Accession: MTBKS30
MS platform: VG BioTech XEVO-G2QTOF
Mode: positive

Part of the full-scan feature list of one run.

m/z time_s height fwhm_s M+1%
206.050 138 3.3e2 2 -
180.091 139 4.0e2 2 -
121.082 139 4.0e2 1 -
158.076 139 3.2e2 1 -
100.076 139 8.1e2 2 -
141.959 139 5.2e2 9 -
186.953 139 3.5e2 2 -
169.976 139 5.2e2 2 -
308.088 139 3.4e2 1 -
128.951 140 6.6e2 13 -
180.088 140 4.9e2 2 -
110.020 140 3.8e2 2 -
182.985 140 4.4e2 4 -
100.078 140 6.0e2 1 -
111.019 140 4.4e2 2 -
157.998 141 3.3e2 1 -
171.993 142 4.1e2 2 -
186.956 143 5.8e2 5 -
308.089 143 4.0e2 1 -
111.021 143 4.5e2 2 -
182.982 144 3.2e2 1 -
111.018 144 3.6e2 1 -
169.051 144 3.8e2 1 -
221.122 144 3.7e2 1 -
158.002 144 5.1e2 1 -
221.126 145 3.4e2 1 -
182.987 145 4.0e2 3 -
691.178 145 6.6e2 1 53
518.132 146 3.8e2 1 -
308.096 146 3.3e2 2 -
221.122 146 4.7e2 1 -
158.004 146 4.6e2 2 -
169.977 146 5.6e2 6 -
355.100 146 5.4e2 1 -
709.198 146 4.1e2 1 -
186.951 146 3.4e2 1 -
186.959 146 3.4e2 1 -
707.168 146 3.7e2 1 -
692.197 146 3.9e2 1 -
308.087 147 3.3e2 2 -
308.091 147 5.7e2 1 -
182.983 147 3.3e2 1 -
705.161 147 6.6e2 1 -
689.162 148 4.6e2 1 23
692.190 148 7.5e2 1 -
158.084 148 5.1e2 1 -
220.123 148 4.7e2 1 -
186.955 148 3.6e2 2 -
158.081 148 6.5e2 2 -
337.093 148 5.0e2 1 -
516.122 148 5.4e2 1 -
707.174 148 4.9e2 1 -
296.158 148 3.2e2 1 -
110.020 148 4.7e2 4 -
710.203 148 4.1e2 1 -
747.163 148 3.4e2 2 -
128.949 148 5.6e2 1 -
707.192 148 4.6e2 2 -
296.150 148 5.8e2 2 -
689.179 148 4.0e2 1 -
308.091 149 5.4e2 1 -
705.162 149 4.9e2 1 -
296.144 149 4.2e2 2 -
356.105 149 3.2e2 3 -
158.004 149 5.0e2 5 -
202.951 149 5.0e2 0 -
747.152 149 4.2e2 2 -
164.044 149 4.0e2 2 -
726.218 149 3.3e2 2 -
157.049 149 3.3e2 1 -
341.075 149 5.6e2 1 -
341.056 149 4.2e2 1 -
500.133 149 3.4e2 1 -
518.136 149 6.9e2 1 -
516.124 149 4.8e2 1 -
181.044 149 3.5e2 1 -
273.061 150 6.6e2 4 -
327.110 150 4.0e2 2 -
154.990 150 3.7e2 1 -
179.035 150 5.0e2 1 -
762.114 150 3.7e2 2 -
135.045 150 4.5e2 1 -
396.127 150 4.2e2 1 -
141.957 150 4.0e2 1 -
353.084 150 3.6e2 3 -
393.055 150 3.5e2 1 -
129.056 150 3.2e2 1 -
337.093 150 8.3e2 2 -
710.204 150 4.9e2 1 41
705.175 150 7.0e2 1 -
320.173 150 3.4e2 1 -
499.115 150 5.7e2 1 -
707.182 150 5.0e2 2 -
353.093 150 3.6e2 1 -
341.066 151 6.4e2 2 -
691.205 151 4.5e2 2 -
709.213 151 4.1e2 1 -
709.171 151 3.9e2 1 -
169.974 151 3.6e2 1 -
186.956 151 3.6e2 5 -
